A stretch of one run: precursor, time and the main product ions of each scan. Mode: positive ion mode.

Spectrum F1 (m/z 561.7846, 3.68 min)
136.080 (100); 263.143 (48); 217.137 (40); 235.147 (34); 360.194 (21); 230.117 (21); 70.071 (16); 183.153 (11); 264.146 (11); 361.197 (11); 245.129 (10); 137.084 (9); 229.159 (9); 337.225 (9); 461.233 (8); 218.141 (8); 430.724 (7); 527.294 (7); 215.143 (6); 199.078 (6); 501.275 (6); 236.149 (6)

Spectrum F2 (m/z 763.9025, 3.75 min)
244.132 (100); 245.134 (22); 337.227 (15); 365.220 (14); 656.323 (11); 147.079 (11); 217.136 (9); 229.157 (8); 609.342 (8); 183.152 (7); 326.204 (7); 235.147 (6); 246.133 (6); 230.114 (6); 211.146 (5); 263.142 (5); 657.331 (5); 357.214 (5); 136.080 (5); 226.124 (5); 413.205 (4); 227.108 (4)

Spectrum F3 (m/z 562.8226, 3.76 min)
344.184 (100); 227.105 (92); 455.267 (88); 342.184 (88); 171.153 (85); 199.111 (73); 245.130 (60); 472.294 (49); 120.085 (42); 70.071 (41); 217.136 (39); 427.272 (36); 358.214 (34); 199.147 (33); 555.332 (32); 229.120 (30); 292.170 (30); 456.269 (29); 195.116 (28); 326.171 (27); 72.087 (22); 486.269 (22)

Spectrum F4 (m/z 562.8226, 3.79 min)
171.153 (100); 455.266 (100); 344.184 (81); 342.183 (80); 227.106 (79); 245.130 (68); 199.111 (66); 472.293 (49); 120.085 (44); 217.137 (41); 427.272 (40); 229.121 (37); 199.147 (36); 70.071 (33); 555.331 (31); 358.214 (29); 456.269 (28); 72.087 (27); 195.117 (26); 486.272 (24); 326.173 (23); 118.091 (22)

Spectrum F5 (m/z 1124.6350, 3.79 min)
926.499 (100); 1124.635 (93); 781.461 (53); 927.502 (51); 583.324 (36); 782.464 (23); 928.504 (14); 584.326 (12); 455.266 (11); 472.242 (11); 344.183 (9); 653.403 (8); 342.183 (8); 783.466 (6); 827.430 (5); 585.330 (5); 682.394 (5); 654.404 (4); 454.229 (4); 472.292 (4); 555.330 (3); 929.505 (3)

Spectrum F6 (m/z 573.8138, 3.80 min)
474.745 (100); 475.248 (52); 171.153 (48); 426.220 (30); 199.148 (20); 70.071 (17); 426.722 (14); 475.746 (12); 72.087 (11); 344.184 (9); 217.136 (6); 245.131 (6); 425.712 (6); 476.246 (6); 120.086 (6); 425.213 (6); 455.266 (5); 342.181 (5); 172.154 (4); 358.216 (4); 213.125 (4); 227.105 (4)

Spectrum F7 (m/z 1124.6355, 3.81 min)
926.499 (100); 1124.635 (82); 781.462 (53); 927.502 (50); 583.325 (45); 782.464 (24); 584.327 (15); 928.505 (14); 455.266 (13); 344.185 (12); 472.242 (12); 342.183 (11); 653.404 (10); 827.428 (6); 783.463 (6); 682.393 (5); 454.232 (5); 472.293 (5); 585.329 (5); 555.332 (5); 654.404 (4); 456.269 (4)

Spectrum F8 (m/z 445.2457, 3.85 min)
136.080 (100); 229.158 (55); 217.135 (41); 245.131 (29); 155.085 (25); 286.181 (24); 235.146 (23); 383.233 (22); 70.072 (19); 137.082 (13); 120.084 (11); 399.200 (10); 127.091 (9); 230.162 (8); 236.150 (8); 261.128 (7); 72.088 (7); 263.144 (7); 218.140 (7); 384.232 (6); 252.140 (6); 342.192 (6)

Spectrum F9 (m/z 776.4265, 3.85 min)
245.117 (100); 583.323 (34); 725.421 (25); 230.117 (17); 455.268 (16); 246.118 (16); 331.168 (14); 296.199 (12); 464.224 (11); 584.333 (10); 626.348 (9); 395.270 (9); 707.404 (9); 726.419 (7); 342.183 (7); 472.285 (7); 397.250 (7); 197.133 (7); 355.160 (6); 464.721 (6); 70.070 (6); 708.416 (6)

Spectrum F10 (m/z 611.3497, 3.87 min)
245.116 (100); 296.200 (30); 197.132 (28); 342.185 (22); 169.137 (18); 583.325 (17); 395.268 (16); 70.071 (16); 455.268 (15); 246.120 (13); 492.315 (10); 120.084 (10); 427.269 (9); 355.163 (9); 472.292 (9); 86.103 (8); 148.065 (8); 584.330 (7); 297.200 (7); 555.328 (6); 217.137 (6); 101.076 (6)

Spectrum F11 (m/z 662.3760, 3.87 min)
245.117 (100); 397.247 (25); 583.331 (23); 246.120 (20); 496.315 (20); 244.133 (18); 298.180 (16); 70.072 (15); 455.265 (13); 199.112 (12); 342.181 (11); 169.137 (11); 197.131 (11); 120.086 (10); 497.316 (8); 229.159 (8); 593.367 (7); 101.076 (7); 86.102 (7); 355.160 (7); 217.140 (6); 209.094 (6)

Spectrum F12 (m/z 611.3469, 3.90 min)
245.115 (100); 296.199 (34); 583.323 (30); 342.184 (24); 197.133 (23); 199.145 (22); 171.152 (21); 455.264 (18); 395.264 (15); 86.100 (14); 120.086 (14); 199.108 (14); 70.070 (13); 246.123 (13); 584.321 (13); 229.157 (11); 472.288 (11); 344.186 (10); 217.138 (10); 427.270 (9); 227.104 (9); 343.185 (9)

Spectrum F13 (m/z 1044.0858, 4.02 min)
245.116 (100); 827.428 (39); 583.326 (36); 828.434 (16); 246.120 (10); 1032.609 (9); 455.268 (8); 373.173 (8); 342.183 (7); 584.324 (7); 926.499 (6); 829.438 (5); 355.162 (5); 638.351 (4); 865.478 (4); 472.295 (4); 933.537 (4); 427.271 (3); 866.479 (3); 555.330 (3); 409.239 (3); 682.394 (3)

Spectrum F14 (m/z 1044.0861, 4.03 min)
245.116 (100); 827.429 (31); 583.324 (28); 828.435 (14); 584.327 (10); 246.121 (8); 1032.614 (8); 455.266 (8); 342.182 (8); 638.352 (5); 472.292 (5); 865.474 (4); 373.176 (4); 356.148 (4); 355.163 (4); 1033.617 (4); 456.274 (4); 555.329 (4); 933.542 (4); 829.430 (3); 926.501 (3); 308.198 (3)

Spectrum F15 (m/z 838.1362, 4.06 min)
245.116 (100); 583.326 (35); 827.432 (17); 453.246 (16); 653.359 (15); 584.323 (15); 340.163 (14); 455.265 (12); 342.181 (11); 246.120 (9); 638.350 (8); 314.186 (8); 654.360 (7); 226.123 (7); 472.298 (7); 828.429 (7); 635.357 (7); 101.076 (6); 540.276 (6); 426.240 (5); 230.118 (5); 537.289 (5)

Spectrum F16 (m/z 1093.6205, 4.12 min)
344.184 (100); 926.497 (38); 927.502 (22); 583.324 (21); 345.187 (18); 227.106 (14); 1032.613 (9); 584.331 (9); 472.242 (8); 638.346 (7); 199.113 (6); 229.122 (6); 455.265 (6); 472.292 (5); 342.184 (5); 454.235 (5); 865.474 (5); 585.330 (5); 247.131 (4); 228.138 (4); 682.386 (4); 928.515 (3)

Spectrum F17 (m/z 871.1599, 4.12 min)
344.184 (100); 583.323 (56); 584.326 (28); 653.359 (25); 227.107 (25); 453.254 (18); 345.185 (14); 296.197 (13); 199.111 (12); 472.295 (12); 638.354 (12); 455.263 (11); 342.186 (11); 555.330 (11); 340.161 (10); 245.124 (10); 545.807 (10); 537.297 (10); 229.121 (9); 834.469 (9); 226.123 (9); 654.365 (8)

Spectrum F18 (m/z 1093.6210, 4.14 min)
344.183 (100); 926.500 (34); 345.185 (19); 583.324 (19); 927.507 (18); 227.105 (17); 472.241 (10); 584.328 (9); 928.506 (8); 638.355 (8); 865.483 (7); 229.121 (7); 1032.621 (7); 455.269 (6); 342.184 (5); 454.224 (5); 472.297 (5); 199.108 (5); 247.135 (4); 456.273 (4); 764.424 (3); 343.181 (3)

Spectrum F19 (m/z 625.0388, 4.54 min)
622.029 (100); 623.032 (18); 540.006 (10); 477.989 (4); 558.017 (4); 393.971 (2); 475.994 (2); 455.989 (2); 415.973 (2); 541.008 (1); 413.977 (1)

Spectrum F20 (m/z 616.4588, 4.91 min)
540.004 (100); 558.019 (45); 477.990 (41); 175.137 (40); 117.097 (34); 233.178 (32); 393.975 (28); 455.989 (28); 476.004 (21); 413.983 (20); 289.944 (16); 331.964 (16); 415.974 (16); 351.960 (14)

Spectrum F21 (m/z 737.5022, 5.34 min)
737.504 (100); 737.395 (3)

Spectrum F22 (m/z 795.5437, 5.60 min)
795.544 (100); 795.361 (2)

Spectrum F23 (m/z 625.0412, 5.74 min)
622.029 (100); 623.032 (20); 540.007 (11); 477.991 (4); 558.017 (4); 475.995 (2); 455.989 (2); 393.972 (2); 413.978 (2); 541.011 (2); 415.974 (2); 331.956 (1); 351.963 (1)

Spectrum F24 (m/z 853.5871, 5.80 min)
853.586 (100); 233.178 (2); 807.994 (2)

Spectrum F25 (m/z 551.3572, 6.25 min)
551.357 (100); 551.276 (4)

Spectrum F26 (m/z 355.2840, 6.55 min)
355.284 (100); 355.246 (12)

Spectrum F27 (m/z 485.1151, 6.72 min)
485.116 (100); 225.063 (19)

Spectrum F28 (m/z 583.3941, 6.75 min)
583.396 (100); 368.353 (7); 558.022 (4); 117.096 (4); 311.292 (2)

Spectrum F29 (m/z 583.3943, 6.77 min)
583.396 (100); 368.357 (19); 558.018 (10); 117.094 (5); 369.361 (4); 175.140 (4)

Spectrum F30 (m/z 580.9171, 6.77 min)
368.352 (100); 369.361 (44); 117.097 (28); 286.842 (21)

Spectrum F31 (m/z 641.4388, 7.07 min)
641.438 (100); 117.095 (4); 175.139 (2)

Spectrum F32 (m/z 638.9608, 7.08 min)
175.140 (100); 117.095 (80)

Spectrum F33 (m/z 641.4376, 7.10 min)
641.438 (100); 117.097 (4); 186.128 (2); 175.137 (1)

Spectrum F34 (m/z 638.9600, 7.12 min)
117.096 (100); 175.137 (54); 255.160 (37); 115.083 (36); 505.336 (30); 233.179 (28)

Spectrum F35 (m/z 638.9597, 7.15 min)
117.099 (100); 175.137 (76); 389.258 (63); 447.291 (55)

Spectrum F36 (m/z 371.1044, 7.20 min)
285.012 (100); 299.065 (50); 73.053 (26); 286.012 (24); 267.003 (22); 268.984 (22); 300.067 (21); 287.009 (15); 281.053 (15); 283.035 (14); 91.063 (13); 167.059 (12); 149.050 (10); 355.076 (10); 269.982 (8); 303.023 (8); 301.057 (7); 268.005 (7); 169.039 (6); 225.042 (4); 265.025 (3); 305.020 (3)

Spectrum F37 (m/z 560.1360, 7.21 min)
560.137 (100); 358.071 (17); 301.065 (16); 225.069 (16); 302.063 (16); 223.066 (14); 225.047 (11); 300.065 (10); 299.064 (10); 224.068 (10); 287.001 (9); 357.072 (9); 226.044 (8); 373.102 (7); 227.045 (7); 356.073 (7); 288.003 (6); 286.019 (6); 355.072 (5); 269.003 (5); 228.048 (5)

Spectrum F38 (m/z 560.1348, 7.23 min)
560.133 (100); 224.068 (19); 357.070 (16); 359.067 (16); 300.064 (15); 225.065 (13); 358.073 (11); 356.078 (10); 299.068 (10); 226.064 (10); 287.006 (9); 302.065 (9); 301.065 (8)

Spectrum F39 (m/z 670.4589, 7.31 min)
670.460 (100); 175.136 (3); 667.799 (3); 447.298 (3); 668.131 (2); 117.092 (2); 233.179 (2); 667.456 (2); 311.301 (2)

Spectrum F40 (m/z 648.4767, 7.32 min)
117.094 (100); 175.136 (61); 347.180 (51); 441.290 (47); 233.180 (39); 157.127 (32); 115.080 (28); 108.092 (23)

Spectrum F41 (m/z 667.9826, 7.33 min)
117.094 (100); 175.137 (71); 233.184 (48); 186.129 (39); 622.039 (38)

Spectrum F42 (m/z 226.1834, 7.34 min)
95.091 (100); 81.076 (37); 107.090 (36); 131.090 (35); 91.060 (31); 121.104 (30); 93.076 (29); 79.061 (28); 109.107 (27); 67.060 (19); 105.075 (16); 173.137 (16); 83.091 (14); 105.050 (14); 117.073 (13); 119.090 (11); 117.983 (9); 118.972 (7); 96.093 (7); 83.055 (7); 163.152 (6); 149.099 (6)

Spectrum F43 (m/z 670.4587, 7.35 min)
670.459 (100); 667.458 (6); 667.792 (5); 668.124 (5); 355.072 (4); 117.096 (4); 175.138 (3); 223.066 (3); 299.063 (3); 356.079 (3)

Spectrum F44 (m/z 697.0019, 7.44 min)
117.095 (100); 175.137 (52); 233.177 (41); 186.128 (30); 215.148 (24); 313.196 (24); 389.249 (23); 505.335 (16)

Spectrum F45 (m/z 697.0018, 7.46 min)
117.096 (100); 175.136 (47); 233.176 (36); 186.130 (36); 389.257 (20); 429.284 (19); 621.422 (17); 487.329 (16); 291.218 (16); 118.098 (15); 371.239 (14); 176.139 (13); 447.298 (13)

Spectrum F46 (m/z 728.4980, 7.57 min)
728.500 (100); 117.096 (9); 175.139 (8); 233.180 (4); 685.435 (3); 186.128 (3); 215.147 (2)

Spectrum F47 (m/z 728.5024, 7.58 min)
728.500 (100); 117.096 (7); 175.137 (5); 186.128 (2); 233.179 (2); 545.365 (2); 313.198 (2); 686.433 (2)

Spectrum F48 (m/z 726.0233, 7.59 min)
117.095 (100); 233.179 (72); 175.137 (67); 313.202 (44); 291.219 (39); 215.150 (25); 186.130 (23); 157.106 (22); 389.252 (20)

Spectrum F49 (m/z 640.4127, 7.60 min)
640.411 (100); 87.050 (12); 617.412 (8); 617.905 (6); 203.131 (4)

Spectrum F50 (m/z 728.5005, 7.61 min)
728.500 (100); 117.095 (6); 175.136 (4); 186.127 (2); 233.177 (2); 313.200 (1); 291.219 (1); 389.254 (1); 685.445 (1); 115.080 (1); 429.279 (1); 215.148 (1); 487.327 (1); 371.239 (1); 157.109 (1); 176.142 (1); 719.495 (1); 81.038 (1); 87.049 (1); 331.212 (1)

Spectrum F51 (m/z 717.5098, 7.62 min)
117.096 (100); 175.137 (62); 233.179 (34); 255.160 (14); 313.204 (13); 99.087 (11); 176.140 (11); 81.037 (10); 371.243 (10); 118.100 (9); 487.321 (9); 157.107 (8); 115.078 (8); 603.404 (7); 234.184 (6); 331.212 (6); 447.293 (6); 291.222 (6); 679.457 (6); 389.255 (6); 621.416 (5)

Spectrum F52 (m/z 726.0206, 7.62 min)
117.095 (100); 175.135 (53); 233.179 (46); 186.127 (25); 447.296 (19); 313.203 (17); 685.442 (13); 215.148 (12); 331.211 (12); 487.321 (12); 389.268 (11); 679.461 (11); 291.220 (10); 99.089 (9); 234.180 (9)

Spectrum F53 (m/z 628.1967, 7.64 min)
355.072 (100); 223.067 (57); 299.064 (50); 285.012 (37); 356.073 (34); 371.103 (27); 359.031 (25); 225.046 (20); 357.070 (19); 224.068 (13); 300.065 (13); 281.053 (11); 73.053 (10); 429.089 (10); 360.029 (9); 286.014 (9); 372.105 (8); 297.085 (8); 301.063 (8); 167.060 (7); 267.001 (7); 373.096 (7)

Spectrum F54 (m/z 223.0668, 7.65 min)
209.015 (100); 207.035 (55); 191.005 (53); 211.015 (22); 169.040 (21); 210.017 (15); 208.034 (14); 196.979 (11); 192.002 (10); 193.001 (9); 73.054 (8); 180.984 (7); 155.977 (7); 198.995 (6); 151.028 (6); 216.988 (6)

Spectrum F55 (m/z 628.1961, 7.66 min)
355.072 (100); 223.067 (59); 299.064 (53); 285.012 (41); 356.073 (35); 371.104 (24); 359.030 (23); 225.047 (23); 357.070 (19); 300.065 (14); 224.068 (11); 281.055 (11); 286.012 (10); 429.091 (9); 73.053 (9); 167.060 (8); 297.085 (8); 360.031 (8); 267.002 (8); 372.104 (8); 301.062 (7); 287.009 (7)

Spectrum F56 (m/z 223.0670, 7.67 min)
209.015 (100); 207.038 (45); 191.005 (33); 210.014 (17); 192.008 (16); 196.980 (11); 91.061 (10); 155.979 (8); 73.053 (7)

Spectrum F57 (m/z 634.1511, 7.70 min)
634.151 (100); 357.068 (45); 358.069 (33); 225.063 (27); 287.009 (25); 223.066 (24); 301.062 (24); 224.069 (17); 356.075 (17); 359.074 (16); 373.098 (16); 288.010 (15); 300.067 (15); 355.076 (13); 361.030 (11); 285.009 (9); 359.027 (9); 302.065 (9); 372.106 (9); 286.015 (9); 299.076 (9); 631.410 (8)

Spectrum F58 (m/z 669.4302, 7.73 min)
669.433 (100); 87.049 (13); 646.428 (5); 646.935 (4); 203.133 (4); 622.025 (3); 397.228 (3); 145.088 (3); 498.293 (2); 653.489 (2); 299.065 (2); 667.790 (2); 341.193 (2)

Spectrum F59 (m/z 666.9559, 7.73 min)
87.049 (100); 136.067 (57); 646.434 (57); 646.936 (56); 665.434 (54); 664.456 (48); 284.812 (44); 663.459 (43); 622.038 (40); 203.134 (39); 397.226 (37); 495.264 (33)

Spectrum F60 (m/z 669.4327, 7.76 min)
669.434 (100); 87.051 (16); 646.937 (5); 667.811 (4); 622.026 (4); 666.789 (4); 117.097 (4)

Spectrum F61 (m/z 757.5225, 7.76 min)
757.522 (100); 175.136 (5); 117.095 (3); 233.181 (3); 118.098 (2); 186.129 (2); 389.247 (2); 215.143 (2); 429.285 (2); 371.239 (1); 81.037 (1); 313.202 (1)

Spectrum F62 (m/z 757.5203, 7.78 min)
757.520 (100); 117.096 (4); 175.134 (4); 233.178 (4); 186.130 (3); 389.250 (2); 313.200 (2); 81.036 (1); 487.333 (1); 291.218 (1); 713.378 (1); 255.162 (1); 505.331 (1)

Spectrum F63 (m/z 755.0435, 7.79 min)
711.385 (100); 117.095 (92); 175.137 (82); 233.177 (50); 712.383 (44); 186.128 (41); 710.381 (40); 291.220 (20); 115.079 (19); 99.086 (19); 244.171 (17); 487.324 (17); 118.098 (16); 621.419 (16); 389.248 (16); 349.257 (15); 215.156 (13); 371.248 (11); 255.166 (11)

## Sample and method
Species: Staphylococcus aureus
Acquired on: maXis
Preparation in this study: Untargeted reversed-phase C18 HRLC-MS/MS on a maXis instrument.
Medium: CA-MHB
Method: RP-C18 untargeted HRLC-MS/MS, maXis
Data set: UCSD U01 iARM Set01 COM01 CA-MHB Metabolomics Untargeted RP-C18
Repository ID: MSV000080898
